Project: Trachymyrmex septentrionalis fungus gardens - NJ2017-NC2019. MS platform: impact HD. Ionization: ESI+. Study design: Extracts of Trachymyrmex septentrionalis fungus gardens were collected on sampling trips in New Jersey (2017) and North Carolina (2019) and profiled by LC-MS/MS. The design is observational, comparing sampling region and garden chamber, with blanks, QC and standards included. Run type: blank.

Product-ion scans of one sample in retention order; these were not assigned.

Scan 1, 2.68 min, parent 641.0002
mz,intensity
582.011,110
602.022,999
603.030,147
640.999,195

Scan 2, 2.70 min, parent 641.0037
mz,intensity
284.148,101
602.022,999
603.026,301
622.030,109

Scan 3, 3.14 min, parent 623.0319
mz,intensity
289.930,59
331.943,109
351.951,75
393.963,184
413.970,126
415.965,128
455.982,170
457.979,54
475.990,197
477.985,339
540.004,848
541.008,105
558.015,281
623.032,999

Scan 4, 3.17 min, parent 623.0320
mz,intensity
289.929,56
331.943,95
351.950,77
393.963,180
413.970,117
415.967,106
455.983,171
457.979,50
475.989,179
477.985,352
540.004,850
541.007,103
558.016,266
623.032,999

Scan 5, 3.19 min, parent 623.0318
mz,intensity
289.930,55
331.943,97
351.950,69
393.963,177
413.970,116
415.966,100
455.983,150
457.979,55
475.990,192
477.985,326
540.004,799
541.007,98
558.016,279
623.032,999

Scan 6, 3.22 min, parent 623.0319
mz,intensity
289.929,69
331.943,113
351.951,80
393.963,200
413.970,129
415.966,123
455.983,172
457.978,62
475.990,187
477.984,325
540.004,862
541.006,94
558.016,265
623.031,999

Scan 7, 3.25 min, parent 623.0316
mz,intensity
289.931,55
331.943,88
351.950,80
393.962,184
413.970,111
415.966,116
455.983,157
457.979,47
475.990,180
477.985,305
540.004,770
541.007,87
558.016,248
623.032,999

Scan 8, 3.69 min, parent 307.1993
mz,intensity
105.039,68
120.984,399
121.985,84
136.981,628
137.981,74
152.978,479
154.994,304
156.990,53
170.991,999
171.989,124
172.985,78
221.084,74
223.101,108
239.095,120

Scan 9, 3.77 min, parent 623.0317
mz,intensity
289.931,57
331.943,107
351.951,72
393.963,184
413.971,121
415.967,99
455.982,166
457.977,55
475.990,186
477.986,318
540.004,856
541.007,108
558.015,279
623.032,999

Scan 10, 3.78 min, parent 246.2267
mz,intensity
70.027,31
83.053,22
88.041,124
93.038,18
97.033,18
102.059,33
106.054,75
180.152,17
184.182,29
202.196,26
228.214,250
229.216,26
244.189,31
246.227,999

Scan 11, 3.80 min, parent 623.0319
mz,intensity
289.930,61
331.943,104
351.951,85
393.963,196
413.971,117
415.966,122
455.983,177
457.978,55
475.990,186
477.985,364
540.004,866
541.006,95
558.015,272
623.032,999

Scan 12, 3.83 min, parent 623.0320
mz,intensity
289.931,58
331.944,106
351.951,73
393.964,204
413.970,116
415.966,121
455.982,155
457.977,57
475.989,189
477.986,320
540.004,842
541.007,96
558.014,272
623.032,999

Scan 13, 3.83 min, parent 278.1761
mz,intensity
91.019,578
105.038,644
117.040,593
155.060,366
178.055,466
179.062,451
191.064,999
203.065,260
204.072,218
205.081,517
218.090,752
233.114,906
234.117,243
278.177,484

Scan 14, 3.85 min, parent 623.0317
mz,intensity
289.930,69
331.944,105
351.951,80
393.964,205
413.970,128
415.966,112
455.983,168
457.981,60
475.989,187
477.986,339
540.004,823
541.008,92
558.015,282
623.032,999

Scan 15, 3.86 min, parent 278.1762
mz,intensity
91.019,458
105.038,516
117.040,765
129.042,249
155.061,446
178.054,339
179.063,441
191.065,999
203.065,378
204.074,375
205.081,568
218.091,793
233.116,744
278.176,456

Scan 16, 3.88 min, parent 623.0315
mz,intensity
289.931,60
331.943,106
351.951,74
393.964,192
413.970,107
415.966,117
455.983,167
457.979,63
475.990,184
477.985,356
540.004,858
541.007,99
558.016,280
623.032,999

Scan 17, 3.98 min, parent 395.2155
mz,intensity
121.072,318
163.048,284
377.200,318
379.223,999
379.309,435
381.240,284
393.208,468

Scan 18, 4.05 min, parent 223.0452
mz,intensity
73.008,60
150.999,65
169.011,82
189.000,47
190.980,628
191.981,122
192.976,55
196.955,51
207.013,650
208.013,92
208.992,999
209.993,183
210.990,82

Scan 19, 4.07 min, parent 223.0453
mz,intensity
73.009,56
150.998,60
169.012,150
190.980,599
191.980,100
192.977,55
196.956,73
207.013,587
208.013,96
208.992,999
209.993,199
210.990,99
214.968,45

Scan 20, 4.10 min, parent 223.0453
mz,intensity
73.009,70
91.022,79
151.000,70
169.011,102
190.980,570
191.980,98
192.979,43
196.956,42
207.012,538
208.014,111
208.992,999
209.991,234
210.992,106
214.969,57

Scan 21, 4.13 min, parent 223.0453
mz,intensity
107.052,43
132.986,80
148.998,44
150.996,71
166.961,52
169.012,164
190.979,561
191.981,170
196.956,59
207.013,802
208.010,65
208.992,999
209.990,179
210.987,78

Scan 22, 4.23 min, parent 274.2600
mz,intensity
70.027,33
88.041,93
102.059,49
106.054,98
107.057,9
212.219,15
230.229,34
256.249,209
257.251,45
274.260,999

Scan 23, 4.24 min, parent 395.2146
mz,intensity
377.206,129
379.308,60
393.195,52
395.214,999

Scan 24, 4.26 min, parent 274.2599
mz,intensity
70.027,17
88.041,98
102.059,35
106.054,93
212.218,19
230.230,33
256.248,194
257.251,23
274.260,999

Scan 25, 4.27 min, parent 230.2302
mz,intensity
91.019,46
109.067,57
132.932,49
151.016,54
168.962,53
212.219,256
230.230,999

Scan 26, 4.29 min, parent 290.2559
mz,intensity
88.041,186
118.056,84
242.231,999
243.234,143
272.244,55
290.256,401

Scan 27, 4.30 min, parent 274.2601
mz,intensity
85.066,29
88.041,68
102.058,39
106.053,84
157.074,33
212.216,44
230.234,44
235.152,47
254.235,123
255.237,30
256.248,153
272.248,30
274.259,999

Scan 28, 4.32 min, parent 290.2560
mz,intensity
88.039,159
116.040,74
118.057,103
242.231,999
243.235,163
272.246,45
290.255,372

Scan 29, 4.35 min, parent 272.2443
mz,intensity
86.026,98
88.041,46
95.051,64
100.043,217
104.039,49
106.055,73
254.232,999
255.237,143
256.251,55
272.243,252

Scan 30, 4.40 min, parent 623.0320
mz,intensity
289.930,68
331.943,105
351.951,79
393.963,208
413.969,119
415.966,127
455.982,169
457.978,66
475.989,192
477.985,329
540.003,841
541.007,106
558.016,278
623.031,999

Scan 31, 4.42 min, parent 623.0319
mz,intensity
289.930,54
331.943,106
351.950,75
393.963,193
413.971,125
415.966,120
455.982,175
457.978,52
475.990,187
477.985,339
540.004,862
541.005,109
558.016,299
623.031,999

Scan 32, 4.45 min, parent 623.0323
mz,intensity
289.930,59
331.943,105
351.950,75
393.963,197
413.970,128
415.965,116
455.982,179
457.978,58
475.990,190
477.985,361
540.005,805
541.007,107
558.016,282
623.031,999

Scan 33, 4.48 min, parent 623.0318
mz,intensity
289.931,76
331.943,109
351.950,77
393.964,183
413.971,130
415.966,118
455.983,179
457.980,52
475.989,188
477.985,348
540.004,869
541.006,98
558.015,274
623.032,999

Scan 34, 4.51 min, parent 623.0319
mz,intensity
289.929,61
331.943,104
351.950,79
393.963,179
413.970,113
415.966,123
455.983,164
457.977,50
475.989,179
477.985,329
540.004,854
541.005,104
558.015,278
623.031,999

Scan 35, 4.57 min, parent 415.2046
mz,intensity
91.019,43
107.053,103
119.056,999
120.059,116
135.053,174

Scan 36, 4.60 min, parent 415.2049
mz,intensity
91.020,53
107.054,109
119.055,999
120.058,149
135.053,184

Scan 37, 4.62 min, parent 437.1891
mz,intensity
100.078,90
152.036,202
261.061,72
295.025,59
309.029,59
310.052,60
337.204,56
344.016,63
435.303,54
437.186,999

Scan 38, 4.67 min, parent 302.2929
mz,intensity
70.030,15
88.041,66
93.037,9
102.059,30
103.062,8
106.054,64
107.056,8
121.072,11
240.253,15
258.263,28
284.280,161
285.287,30
286.288,8
302.293,999

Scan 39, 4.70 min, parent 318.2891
mz,intensity
88.040,146
93.037,53
95.051,131
226.027,55
252.254,96
254.272,65
264.256,91
270.264,999
271.268,167
282.264,386
283.271,69
300.277,205
301.278,66
318.288,436

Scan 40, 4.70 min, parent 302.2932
mz,intensity
70.026,17
85.068,9
88.041,63
102.059,40
106.053,89
240.254,16
258.262,23
284.281,159
285.284,34
302.293,999

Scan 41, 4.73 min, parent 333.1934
mz,intensity
95.051,49
123.086,55
139.051,48
225.025,136
333.193,999

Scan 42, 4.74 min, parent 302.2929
mz,intensity
88.041,51
247.076,71
258.264,78
284.281,234
302.292,999

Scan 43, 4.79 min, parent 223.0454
mz,intensity
150.998,56
169.012,98
190.979,477
191.979,76
192.977,45
207.012,647
208.016,74
208.992,999
209.993,100
210.991,65

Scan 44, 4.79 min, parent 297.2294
mz,intensity
73.009,113
93.035,90
95.052,209
225.026,245
248.974,210
265.005,432
266.985,624
267.986,203
268.982,145
279.221,96
281.038,364
282.265,103
283.016,999
284.019,160

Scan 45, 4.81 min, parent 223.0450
mz,intensity
73.008,64
132.986,58
149.019,54
169.011,69
170.989,78
190.980,918
191.982,117
192.980,115
207.012,904
208.015,111
208.992,999
209.994,219
210.987,75
214.967,81

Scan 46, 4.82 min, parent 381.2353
mz,intensity
166.097,48
381.235,999

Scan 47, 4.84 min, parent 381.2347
mz,intensity
184.058,52
363.220,131
365.237,56
381.236,999

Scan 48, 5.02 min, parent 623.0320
mz,intensity
289.930,73
331.944,101
351.952,73
393.963,190
413.970,124
415.967,122
455.982,193
457.979,52
475.989,188
477.985,343
540.004,859
541.007,100
558.015,294
623.031,999

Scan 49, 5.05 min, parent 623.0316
mz,intensity
289.930,50
331.943,112
351.950,65
393.963,183
413.971,128
415.965,107
455.982,158
475.989,169
477.985,308
478.985,41
540.004,811
541.006,104
558.014,249
623.032,999

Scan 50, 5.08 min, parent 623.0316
mz,intensity
289.931,63
331.943,105
351.950,72
393.963,186
413.970,119
415.966,107
455.982,170
457.978,46
475.990,187
477.985,343
540.003,865
541.006,105
558.015,285
623.031,999

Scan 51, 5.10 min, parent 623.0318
mz,intensity
289.931,58
331.944,98
351.950,70
393.963,212
413.970,130
415.965,114
455.983,169
457.978,55
475.989,193
477.985,335
540.004,843
541.008,101
558.015,275
623.032,999

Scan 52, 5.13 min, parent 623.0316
mz,intensity
289.930,63
331.943,105
351.950,72
393.963,219
413.971,135
415.965,127
455.982,182
457.978,53
475.989,186
477.985,342
540.004,876
541.007,113
558.015,305
623.031,999

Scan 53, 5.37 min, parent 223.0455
mz,intensity
150.998,161
170.992,184
190.979,823
191.977,167
196.956,135
207.010,610
208.993,999
209.989,284
210.997,150

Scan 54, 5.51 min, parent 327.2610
mz,intensity
76.969,843
94.982,999
95.052,157
95.986,96
112.994,74
117.007,236
117.044,104
123.088,73
129.043,106
131.024,125
141.050,74
309.246,111
310.299,149
327.259,355

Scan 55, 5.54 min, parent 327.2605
mz,intensity
76.969,999
77.972,66
94.983,789
95.053,106
109.070,69
112.996,65
117.009,111
127.029,74
129.045,67
131.023,83
157.081,80
309.250,80
310.250,65
327.260,536

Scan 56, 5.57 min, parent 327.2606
mz,intensity
76.969,999
81.034,104
94.983,664
95.054,81
95.981,74
101.008,176
109.001,79
112.995,79
115.025,90
117.005,94
117.044,97
145.042,85
309.252,123
327.260,395

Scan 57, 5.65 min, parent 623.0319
mz,intensity
289.929,56
331.943,115
351.950,82
393.963,205
413.970,120
415.966,117
455.982,171
457.979,53
475.990,189
477.985,328
540.004,871
541.007,84
558.015,273
623.031,999

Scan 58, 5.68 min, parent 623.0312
mz,intensity
289.931,50
331.943,99
351.951,77
393.964,177
413.971,121
415.965,112
455.983,161
457.978,49
475.990,180
477.985,310
540.004,829
541.006,103
558.016,272
623.032,999

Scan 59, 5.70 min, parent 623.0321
mz,intensity
289.931,64
331.943,110
351.951,64
393.963,199
413.970,127
415.966,117
455.983,166
457.979,48
475.989,169
477.985,343
540.004,848
541.006,94
558.014,289
623.031,999

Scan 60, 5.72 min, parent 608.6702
mz,intensity
171.094,21
296.319,161
297.322,43
305.231,41
352.384,231
353.386,44
547.224,44
579.269,22
590.656,107
591.662,41
606.408,32
608.670,999

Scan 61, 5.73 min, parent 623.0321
mz,intensity
289.931,72
331.943,100
351.950,68
393.964,197
413.971,116
415.966,129
455.983,171
457.979,55
475.989,187
477.985,326
540.004,845
541.006,98
558.014,266
623.032,999

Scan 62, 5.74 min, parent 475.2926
mz,intensity
251.031,999
252.034,130
307.097,940
308.102,227
363.162,938
364.166,172
419.228,73

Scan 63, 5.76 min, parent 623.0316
mz,intensity
289.930,47
331.943,89
351.951,70
393.963,183
413.970,119
415.966,113
455.983,149
457.978,59
475.989,175
477.986,293
540.004,796
541.007,105
558.015,248
623.031,999

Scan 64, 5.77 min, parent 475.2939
mz,intensity
251.031,883
252.035,155
307.098,999
308.100,215
363.163,757
364.167,208
473.313,57

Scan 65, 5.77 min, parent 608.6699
mz,intensity
283.248,21
296.319,200
297.127,18
297.318,18
305.233,25
352.384,180
353.388,75
356.379,18
547.227,36
579.262,21
580.263,21
590.660,50
591.658,47
608.671,999

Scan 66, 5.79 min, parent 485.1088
mz,intensity
170.990,54
223.044,52
225.024,48
226.025,67
227.023,79
281.036,32
286.996,30
300.048,50
301.046,64
302.046,52
329.160,36
483.305,77
485.110,999

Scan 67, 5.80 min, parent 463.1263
mz,intensity
167.031,89
207.013,136
223.045,516
224.048,166
225.025,912
226.026,152
227.021,90
266.984,87
281.037,263
284.997,171
299.050,999
300.050,346
301.047,173
355.060,84

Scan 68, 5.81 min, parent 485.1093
mz,intensity
73.009,16
179.045,16
209.008,19
223.046,48
224.039,18
225.025,63
226.033,33
227.025,41
299.049,27
300.046,46
301.049,71
302.049,28
483.307,27
485.109,999

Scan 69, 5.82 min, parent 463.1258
mz,intensity
167.030,83
207.012,145
223.046,542
224.046,133
225.025,818
226.026,180
227.020,76
281.037,233
283.018,75
284.997,117
299.049,999
300.050,313
301.046,144
355.060,76

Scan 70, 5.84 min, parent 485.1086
mz,intensity
223.046,26
224.047,43
225.044,39
227.023,78
282.036,24
283.033,32
300.046,29
301.046,84
483.298,62
485.109,999

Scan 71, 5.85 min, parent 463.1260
mz,intensity
167.030,85
207.012,129
223.045,491
224.049,109
225.025,999
226.026,142
227.020,132
281.038,223
283.018,82
284.997,90
299.049,956
300.050,385
301.047,188
355.059,92

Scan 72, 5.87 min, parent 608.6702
mz,intensity
184.050,59
296.317,251
297.320,73
300.313,36
301.320,21
305.233,30
307.248,19
352.385,229
353.385,62
356.375,30
411.350,20
590.655,58
591.660,37
608.670,999

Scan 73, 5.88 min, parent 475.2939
mz,intensity
152.978,43
251.031,886
252.035,128
307.096,999
308.099,97
363.164,632
364.168,180
419.228,83
473.326,97

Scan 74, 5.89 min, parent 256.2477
mz,intensity
88.041,126
102.060,69
103.059,37
144.111,46
172.062,37
212.216,56
256.248,999

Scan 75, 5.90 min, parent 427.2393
mz,intensity
109.071,21
167.081,184
170.986,64
177.065,22
188.994,160
301.127,241
302.130,62
315.109,257
316.112,58
317.115,21
427.239,999

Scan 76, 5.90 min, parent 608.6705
mz,intensity
184.054,63
282.302,19
296.318,209
297.323,33
305.236,19
307.247,21
338.370,29
352.385,188
353.383,39
590.660,70
591.668,45
605.397,22
606.653,21
608.670,999

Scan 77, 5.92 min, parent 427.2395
mz,intensity
75.005,24
93.037,25
109.070,75
154.990,24
167.080,246
170.986,75
188.995,196
301.129,193
302.126,34
315.108,289
316.107,45
427.239,999

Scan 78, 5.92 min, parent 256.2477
mz,intensity
88.044,68
95.052,48
102.058,153
116.076,48
144.108,39
158.131,42
256.247,999

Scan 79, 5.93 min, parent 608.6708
mz,intensity
184.050,32
296.320,162
297.320,40
300.315,16
307.244,15
338.364,19
352.386,188
353.392,36
356.379,44
393.352,14
590.661,95
591.669,28
606.465,14
608.670,999

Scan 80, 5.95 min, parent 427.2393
mz,intensity
83.050,50
98.951,118
109.070,54
120.999,47
152.979,56
154.990,55
167.079,257
170.986,130
188.993,253
301.128,177
315.108,339
427.239,999

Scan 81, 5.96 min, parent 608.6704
mz,intensity
184.050,14
296.319,142
297.322,36
300.317,21
305.231,24
306.234,16
307.249,21
352.384,222
353.388,51
356.382,15
590.664,77
591.662,13
605.397,14
608.669,999

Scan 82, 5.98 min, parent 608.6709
mz,intensity
184.049,12
282.302,15
296.317,179
297.320,38
305.230,11
324.353,19
338.366,11
352.385,183
353.391,36
356.379,18
590.660,83
591.663,32
605.436,11
608.671,999

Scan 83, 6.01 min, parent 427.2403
mz,intensity
98.951,131
127.083,163
152.978,62
170.984,166
173.000,61
188.994,529
301.129,999
302.133,231
303.138,66
315.108,159
317.126,69
425.192,68
425.289,77
427.238,538

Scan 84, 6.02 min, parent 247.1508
mz,intensity
83.025,52
124.057,999
125.061,62
148.062,145
165.090,138

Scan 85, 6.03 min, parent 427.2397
mz,intensity
98.952,171
127.082,184
152.978,124
167.079,100
170.983,231
171.992,55
188.994,394
301.129,999
302.134,285
315.106,168
427.239,838

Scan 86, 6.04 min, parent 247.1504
mz,intensity
107.027,96
124.058,999
125.061,81
148.062,250
149.062,60
165.090,110
207.111,46

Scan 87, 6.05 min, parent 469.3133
mz,intensity
81.037,35
102.058,35
311.285,97
312.288,37
328.311,51
368.344,196
451.252,54
469.310,999

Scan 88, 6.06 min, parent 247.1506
mz,intensity
107.029,88
107.056,48
124.058,999
125.061,102
148.060,230

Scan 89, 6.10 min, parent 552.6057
mz,intensity
223.046,135
225.025,49
266.983,41
284.997,83
296.319,630
297.322,87
299.051,120
300.049,46
300.316,57
355.060,152
356.070,39
534.598,83
550.627,373
552.607,999

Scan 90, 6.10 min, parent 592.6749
mz,intensity
210.130,23
305.230,20
533.258,41
590.434,15
592.675,999

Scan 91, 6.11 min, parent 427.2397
mz,intensity
98.952,53
121.001,76
152.979,80
154.991,59
167.081,187
170.991,91
188.996,133
301.134,104
315.108,638
316.112,115
317.121,87
424.385,47
427.240,999
